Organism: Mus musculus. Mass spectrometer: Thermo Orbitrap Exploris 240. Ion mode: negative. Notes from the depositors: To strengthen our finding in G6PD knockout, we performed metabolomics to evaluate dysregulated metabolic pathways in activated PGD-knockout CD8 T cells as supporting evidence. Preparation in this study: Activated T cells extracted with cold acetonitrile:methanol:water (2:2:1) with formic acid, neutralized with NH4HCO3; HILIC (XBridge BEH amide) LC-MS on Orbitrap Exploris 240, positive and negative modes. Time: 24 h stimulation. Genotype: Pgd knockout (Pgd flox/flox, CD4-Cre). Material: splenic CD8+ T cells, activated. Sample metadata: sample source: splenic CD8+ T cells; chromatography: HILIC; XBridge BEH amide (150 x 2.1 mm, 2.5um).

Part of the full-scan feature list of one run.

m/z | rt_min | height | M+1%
123.902 | 11.01 | 6.2e5 | -
182.066 | 11.01 | 1.5e5 | -
189.077 | 11.01 | 1.3e5 | 8
179.039 | 11.01 | 7.1e4 | -
76.970 | 11.01 | 6.3e4 | -
285.045 | 11.01 | 4.1e4 | -
182.075 | 11.03 | 4.8e5 | -
121.030 | 11.03 | 3.7e5 | -
112.986 | 11.03 | 3.3e5 | -
371.135 | 11.03 | 1.6e5 | 14
114.936 | 11.03 | 6.4e4 | -
315.094 | 11.03 | 5.2e4 | -
463.092 | 11.03 | 4.0e4 | -
273.074 | 11.03 | 3.7e4 | -
368.123 | 11.05 | 3.6e5 | 15
133.042 | 11.05 | 1.5e5 | -
255.063 | 11.05 | 1.0e5 | -
203.054 | 11.05 | 4.5e4 | -
143.024 | 11.05 | 4.2e4 | -
376.073 | 11.07 | 2.4e5 | 12
271.067 | 11.07 | 1.0e5 | -
360.128 | 11.07 | 9.7e4 | -
145.062 | 11.07 | 6.1e4 | -
325.125 | 11.07 | 3.9e4 | -
255.072 | 11.07 | 3.7e4 | -
73.021 | 11.08 | 5.6e5 | 4
253.057 | 11.08 | 3.3e5 | 9
153.017 | 11.08 | 2.9e5 | -
151.052 | 11.08 | 8.1e4 | -
85.029 | 11.10 | 3.7e5 | -
72.993 | 11.10 | 3.6e5 | -
179.049 | 11.10 | 2.4e5 | -
73.029 | 11.10 | 2.2e5 | -
142.996 | 11.10 | 4.8e4 | -
245.028 | 11.10 | 4.2e4 | -
362.136 | 11.10 | 3.9e4 | -
201.038 | 11.12 | 2.4e5 | -
296.135 | 11.12 | 2.4e5 | 13
147.947 | 11.12 | 2.1e5 | -
87.045 | 11.12 | 1.5e5 | -
308.099 | 11.12 | 1.2e5 | -
89.029 | 11.12 | 4.4e4 | -
113.022 | 11.12 | 4.2e4 | -
310.106 | 11.12 | 4.1e4 | -
219.045 | 11.16 | 6.9e5 | -
218.033 | 11.16 | 5.2e5 | -
72.017 | 11.16 | 2.9e5 | -
181.068 | 11.16 | 2.0e5 | -
96.970 | 11.16 | 1.0e5 | -
259.130 | 11.16 | 9.8e4 | -
145.051 | 11.16 | 7.3e4 | -
116.972 | 11.16 | 7.3e4 | -
136.863 | 11.16 | 7.0e4 | -
320.056 | 11.16 | 5.8e4 | -
215.042 | 11.16 | 4.7e4 | -
133.042 | 11.18 | 2.8e5 | -
151.052 | 11.18 | 1.5e5 | -
114.936 | 11.18 | 6.7e4 | -
181.076 | 11.18 | 4.9e4 | -
245.043 | 11.20 | 5.0e5 | 5
323.074 | 11.20 | 1.9e5 | 14
239.069 | 11.20 | 6.4e4 | -
363.140 | 11.20 | 4.8e4 | -
134.866 | 11.20 | 4.6e4 | -
179.050 | 11.22 | 4.3e5 | 10
181.056 | 11.22 | 1.7e5 | -
179.066 | 11.22 | 1.4e5 | -
263.066 | 11.22 | 9.9e4 | -
157.123 | 11.22 | 9.7e4 | -
203.082 | 11.22 | 7.6e4 | -
103.040 | 11.22 | 4.1e4 | -
122.033 | 11.22 | 3.3e4 | -
115.040 | 11.24 | 2.2e5 | -
441.122 | 11.24 | 1.1e5 | -
127.031 | 11.24 | 9.3e4 | -
142.020 | 11.24 | 8.1e4 | -
163.061 | 11.24 | 7.3e4 | -
91.004 | 11.24 | 5.3e4 | -
301.052 | 11.24 | 4.2e4 | -
114.056 | 11.26 | 5.6e5 | -
164.056 | 11.26 | 1.0e5 | -
119.033 | 11.26 | 8.4e4 | -
155.024 | 11.26 | 6.5e4 | -
143.031 | 11.26 | 5.5e4 | -
115.029 | 11.26 | 5.4e4 | -
241.217 | 11.26 | 4.1e4 | -
179.079 | 11.26 | 4.0e4 | -
179.070 | 11.26 | 4.0e4 | -
127.001 | 11.26 | 3.5e4 | -
261.059 | 11.28 | 3.7e5 | 11
321.080 | 11.28 | 3.2e5 | 18
381.100 | 11.28 | 2.3e5 | -
227.694 | 11.28 | 2.3e5 | -
290.088 | 11.28 | 8.0e4 | -
443.128 | 11.28 | 6.8e4 | -
277.033 | 11.28 | 6.4e4 | -
213.186 | 11.28 | 5.5e4 | -
143.038 | 11.28 | 5.0e4 | -
641.091 | 11.28 | 4.9e4 | 39
161.039 | 11.28 | 3.8e4 | -
119.031 | 11.28 | 3.5e4 | -
310.151 | 11.28 | 3.4e4 | -
85.029 | 11.30 | 7.5e5 | -
179.051 | 11.30 | 7.2e5 | 6
72.017 | 11.30 | 5.1e5 | 10
299.098 | 11.30 | 4.4e5 | 11
361.132 | 11.30 | 2.0e5 | -
241.092 | 11.30 | 1.4e5 | -
127.031 | 11.30 | 1.3e5 | -
179.045 | 11.30 | 1.2e5 | -
244.059 | 11.30 | 1.1e5 | -
194.013 | 11.30 | 8.7e4 | -
116.034 | 11.30 | 7.6e4 | -
133.014 | 11.30 | 7.6e4 | -
243.088 | 11.30 | 7.3e4 | -
113.027 | 11.30 | 7.1e4 | -
161.050 | 11.30 | 6.0e4 | -
309.102 | 11.30 | 4.2e4 | -
125.024 | 11.33 | 5.6e5 | -
73.029 | 11.33 | 3.3e5 | -
271.095 | 11.33 | 1.6e5 | -
107.035 | 11.33 | 8.2e4 | -
99.009 | 11.33 | 6.0e4 | -
182.064 | 11.33 | 5.3e4 | -
281.070 | 11.33 | 5.0e4 | -
385.114 | 11.33 | 3.8e4 | -
89.781 | 11.33 | 3.8e4 | -
269.088 | 11.35 | 3.3e5 | 11
83.014 | 11.35 | 2.3e5 | 9
97.020 | 11.35 | 9.6e4 | -
359.133 | 11.35 | 8.2e4 | -
205.053 | 11.35 | 7.8e4 | -
341.107 | 11.35 | 5.0e4 | -
347.058 | 11.35 | 4.7e4 | -
203.086 | 11.35 | 4.3e4 | -
171.027 | 11.35 | 4.1e4 | -
457.096 | 11.35 | 3.6e4 | -
95.014 | 11.37 | 5.2e5 | -
227.691 | 11.37 | 3.6e5 | -
156.991 | 11.37 | 1.3e5 | -
199.170 | 11.37 | 1.3e5 | -
359.103 | 11.37 | 8.8e4 | -
546.172 | 11.37 | 7.6e4 | -
419.139 | 11.37 | 6.7e4 | -
337.055 | 11.37 | 5.2e4 | -
117.019 | 11.37 | 5.0e4 | -
81.035 | 11.37 | 4.9e4 | -
101.028 | 11.37 | 4.4e4 | -
101.029 | 11.37 | 3.5e4 | -
97.029 | 11.40 | 1.4e5 | -
86.033 | 11.40 | 1.3e5 | -
96.970 | 11.40 | 1.2e5 | -
101.027 | 11.40 | 1.2e5 | -
75.009 | 11.40 | 1.2e5 | -
175.025 | 11.40 | 8.7e4 | -
116.973 | 11.40 | 6.0e4 | -
330.040 | 11.40 | 4.5e4 | -
83.014 | 11.42 | 2.7e5 | 8
179.064 | 11.42 | 1.5e5 | -
179.047 | 11.42 | 1.3e5 | -
146.045 | 11.42 | 7.8e4 | 18
179.067 | 11.42 | 7.3e4 | -
179.072 | 11.42 | 6.6e4 | -
119.038 | 11.42 | 6.5e4 | -
114.936 | 11.42 | 6.3e4 | -
223.046 | 11.42 | 5.4e4 | -
126.028 | 11.42 | 4.5e4 | -
74.033 | 11.42 | 4.4e4 | -
421.146 | 11.42 | 4.0e4 | -
202.079 | 11.44 | 4.5e5 | -
147.030 | 11.44 | 3.3e4 | -
179.052 | 11.47 | 6.3e5 | -
72.993 | 11.47 | 2.7e5 | -
181.058 | 11.47 | 1.9e5 | -
175.061 | 11.47 | 9.5e4 | -
161.042 | 11.47 | 7.7e4 | -
143.032 | 11.47 | 6.1e4 | -
143.039 | 11.47 | 5.2e4 | -
177.041 | 11.47 | 4.8e4 | -
239.088 | 11.47 | 3.6e4 | -
75.000 | 11.47 | 3.4e4 | -
205.072 | 11.49 | 1.3e5 | -
383.107 | 11.49 | 1.3e5 | -
145.039 | 11.49 | 4.2e4 | -
243.048 | 11.49 | 3.9e4 | -
242.052 | 11.51 | 3.5e5 | -
159.066 | 11.51 | 6.7e4 | -
382.103 | 11.51 | 3.6e4 | -
368.114 | 11.54 | 4.7e5 | -
549.175 | 11.54 | 2.4e5 | 18
101.027 | 11.54 | 6.2e4 | -
143.071 | 11.54 | 3.5e4 | -
547.168 | 11.56 | 2.9e5 | 19
165.040 | 11.56 | 2.4e5 | -
115.059 | 11.56 | 1.8e5 | -
196.059 | 11.56 | 1.7e5 | -
193.035 | 11.56 | 1.7e5 | -
548.179 | 11.56 | 5.3e4 | -
195.051 | 11.58 | 4.1e5 | 6
223.020 | 11.58 | 7.1e4 | -
123.902 | 11.61 | 6.8e5 | -
96.970 | 11.61 | 2.0e5 | -
248.973 | 11.61 | 1.8e5 | -
217.047 | 11.61 | 1.1e5 | -
116.973 | 11.61 | 7.5e4 | -
295.067 | 11.61 | 7.4e4 | -
86.000 | 11.61 | 4.0e4 | -
275.054 | 11.61 | 3.8e4 | -
283.030 | 11.63 | 1.0e5 | -
325.077 | 11.63 | 4.0e4 | -
175.047 | 11.65 | 6.9e5 | 3
94.981 | 11.65 | 5.7e5 | -
99.045 | 11.65 | 2.9e5 | 3
278.981 | 11.65 | 7.0e4 | -
355.109 | 11.65 | 3.3e4 | -
132.042 | 11.68 | 6.8e5 | 2
125.900 | 11.68 | 3.6e5 | -
238.093 | 11.68 | 2.5e5 | 8
172.958 | 11.68 | 1.7e5 | -
257.050 | 11.68 | 1.1e5 | -
89.035 | 11.68 | 7.8e4 | -
113.025 | 11.71 | 5.7e5 | -
155.002 | 11.71 | 1.9e5 | -
136.997 | 11.71 | 4.2e4 | -
187.061 | 11.71 | 3.4e4 | -
101.025 | 11.73 | 7.1e5 | -
290.089 | 11.73 | 3.2e5 | 9
194.906 | 11.76 | 3.1e5 | -
163.025 | 11.76 | 5.8e4 | -
94.981 | 11.79 | 4.6e5 | -
131.035 | 11.79 | 4.5e5 | -
196.994 | 11.79 | 1.6e5 | -
99.006 | 11.79 | 1.4e5 | -
157.051 | 11.79 | 6.1e4 | -
129.020 | 11.86 | 1.1e5 | -
218.067 | 11.89 | 4.7e4 | -
172.958 | 11.92 | 5.1e5 | -
114.056 | 11.92 | 2.5e5 | -
259.013 | 11.92 | 4.9e4 | -
116.929 | 11.95 | 1.9e5 | -
196.995 | 11.95 | 1.7e5 | -
188.940 | 11.95 | 1.5e5 | 2
302.046 | 11.95 | 3.4e4 | -
173.958 | 12.04 | 5.3e4 | -
246.981 | 12.04 | 5.2e4 | -
204.913 | 12.04 | 4.8e4 | -
188.940 | 12.08 | 1.6e5 | 2
204.971 | 12.08 | 1.1e5 | -
181.010 | 12.08 | 9.9e4 | -
228.932 | 12.08 | 8.0e4 | -
232.979 | 12.08 | 4.4e4 | -
174.955 | 12.08 | 3.6e4 | -
294.904 | 12.08 | 3.4e4 | -
172.958 | 12.11 | 5.8e5 | -
196.994 | 12.11 | 1.8e5 | 2
270.943 | 12.11 | 5.4e4 | -
125.900 | 12.15 | 3.3e5 | -
195.906 | 12.15 | 9.6e4 | -
194.906 | 12.18 | 7.1e5 | -
117.019 | 12.18 | 4.1e5 | -
121.030 | 12.18 | 3.2e5 | -
116.929 | 12.18 | 3.2e5 | -
112.986 | 12.18 | 2.5e5 | -
119.017 | 12.18 | 2.1e5 | -
232.925 | 12.18 | 4.9e4 | -
100.986 | 12.18 | 4.6e4 | -
176.984 | 12.18 | 3.6e4 | -
73.030 | 12.21 | 3.1e5 | -
195.044 | 12.21 | 1.1e5 | 11
154.948 | 12.21 | 1.0e5 | -
75.009 | 12.21 | 5.1e4 | -
195.042 | 12.21 | 4.4e4 | -
198.060 | 12.21 | 3.7e4 | -
192.912 | 12.21 | 3.5e4 | -
123.902 | 12.24 | 4.9e5 | -
131.035 | 12.24 | 1.8e5 | -
76.970 | 12.24 | 9.9e4 | -
322.997 | 12.24 | 7.5e4 | -
138.971 | 12.24 | 4.0e4 | -
217.033 | 12.27 | 3.7e5 | 6
129.020 | 12.27 | 2.8e5 | 5
413.090 | 12.27 | 2.1e5 | 12
299.036 | 12.27 | 1.7e5 | 8
72.993 | 12.27 | 1.2e5 | -
391.108 | 12.27 | 1.1e5 | 12
435.072 | 12.27 | 7.6e4 | -
395.011 | 12.27 | 6.6e4 | -
399.094 | 12.27 | 5.1e4 | -
87.045 | 12.27 | 4.5e4 | -
159.030 | 12.27 | 4.5e4 | -
377.001 | 12.27 | 4.4e4 | -
294.976 | 12.27 | 3.7e4 | -
116.929 | 12.29 | 3.7e5 | -
99.006 | 12.29 | 2.8e5 | -
277.054 | 12.29 | 2.0e5 | 8
299.025 | 12.29 | 1.5e5 | -
177.040 | 12.29 | 1.3e5 | -
369.015 | 12.29 | 4.9e4 | 26
359.056 | 12.29 | 4.4e4 | -
195.060 | 12.29 | 3.4e4 | -
321.018 | 12.29 | 3.4e4 | -
155.002 | 12.32 | 2.2e5 | -
195.046 | 12.32 | 1.8e5 | 5
188.057 | 12.32 | 1.5e5 | -
195.057 | 12.32 | 1.3e5 | -
298.029 | 12.32 | 3.5e4 | -
95.980 | 12.32 | 3.5e4 | -
117.929 | 12.32 | 3.5e4 | -
194.906 | 12.35 | 7.3e5 | -
308.099 | 12.35 | 2.5e5 | 12
236.953 | 12.35 | 1.1e5 | -
359.123 | 12.35 | 8.1e4 | 20
272.883 | 12.35 | 7.4e4 | -
189.077 | 12.35 | 5.4e4 | -
295.043 | 12.38 | 5.2e5 | 8
118.051 | 12.38 | 2.7e5 | -
317.025 | 12.38 | 5.9e4 | -
190.016 | 12.38 | 3.3e4 | -
244.965 | 12.41 | 4.2e4 | -
112.986 | 12.43 | 3.0e5 | -
108.013 | 12.43 | 2.4e5 | -
195.055 | 12.43 | 1.9e5 | -
248.973 | 12.43 | 1.0e5 | -
211.082 | 12.43 | 6.5e4 | -
335.060 | 12.45 | 1.0e5 | 9
221.004 | 12.45 | 9.7e4 | -
227.694 | 12.45 | 4.9e4 | -
199.022 | 12.45 | 3.6e4 | -
99.009 | 12.48 | 5.6e5 | 4
147.030 | 12.48 | 2.7e5 | -
216.945 | 12.48 | 1.4e5 | -
202.079 | 12.48 | 1.1e5 | -
139.001 | 12.48 | 1.1e5 | -
227.692 | 12.48 | 8.7e4 | -
257.028 | 12.48 | 8.3e4 | -
357.040 | 12.48 | 5.4e4 | -
248.021 | 12.48 | 3.7e4 | -
326.053 | 12.48 | 3.6e4 | -
279.010 | 12.48 | 3.3e4 | -
88.040 | 12.50 | 6.8e5 | -
108.013 | 12.50 | 2.6e5 | -
416.119 | 12.50 | 6.5e4 | 15
258.060 | 12.50 | 5.3e4 | -
270.060 | 12.50 | 4.8e4 | -
641.091 | 12.50 | 4.0e4 | -
227.690 | 12.50 | 3.6e4 | -
281.978 | 12.50 | 3.5e4 | -
298.093 | 12.52 | 7.8e4 | 11
285.095 | 12.52 | 5.7e4 | -
358.113 | 12.52 | 5.0e4 | -
494.151 | 12.52 | 4.2e4 | -
196.073 | 12.55 | 1.4e5 | -
178.051 | 12.55 | 1.1e5 | -
336.092 | 12.55 | 5.6e4 | -
417.150 | 12.55 | 5.5e4 | 21
222.036 | 12.55 | 4.9e4 | -
249.053 | 12.55 | 4.2e4 | -
261.053 | 12.55 | 3.5e4 | -
128.035 | 12.57 | 3.1e5 | 4
259.091 | 12.57 | 1.0e5 | 9
200.054 | 12.57 | 8.0e4 | -
158.043 | 12.57 | 5.3e4 | -
196.054 | 12.59 | 6.9e5 | -
123.902 | 12.59 | 6.2e5 | -
156.030 | 12.59 | 1.6e5 | -
293.073 | 12.59 | 4.4e4 | -
271.091 | 12.62 | 2.0e5 | 8
214.033 | 12.62 | 5.9e4 | -
348.090 | 12.64 | 3.7e4 | -
170.044 | 12.66 | 2.2e5 | 4
212.054 | 12.66 | 1.9e5 | -
310.115 | 12.66 | 1.2e5 | 11
283.091 | 12.66 | 1.0e5 | 10
152.002 | 12.66 | 6.3e4 | -
261.109 | 12.66 | 4.0e4 | -
72.009 | 12.66 | 3.9e4 | -
103.004 | 12.68 | 5.8e5 | 3
304.016 | 12.68 | 9.6e4 | -
85.029 | 12.68 | 6.1e4 | -
164.039 | 12.71 | 1.9e5 | -
298.115 | 12.71 | 1.9e5 | 10
292.017 | 12.71 | 1.7e5 | -
252.047 | 12.71 | 5.6e4 | -
277.129 | 12.71 | 3.6e4 | -
194.050 | 12.73 | 6.6e4 | -
195.046 | 12.73 | 5.2e4 | -
130.062 | 12.75 | 3.0e5 | 3
134.895 | 12.75 | 2.3e5 | -
96.970 | 12.75 | 2.0e5 | -
283.103 | 12.75 | 8.5e4 | 9
271.102 | 12.75 | 7.1e4 | -
334.064 | 12.75 | 5.2e4 | -
173.093 | 12.78 | 4.1e5 | 6
114.936 | 12.78 | 8.2e4 | -
152.044 | 12.78 | 5.3e4 | -
212.065 | 12.78 | 4.0e4 | -
221.031 | 12.78 | 3.6e4 | -
215.033 | 12.80 | 2.2e5 | -
208.935 | 12.80 | 1.0e5 | -
250.982 | 12.80 | 7.3e4 | -
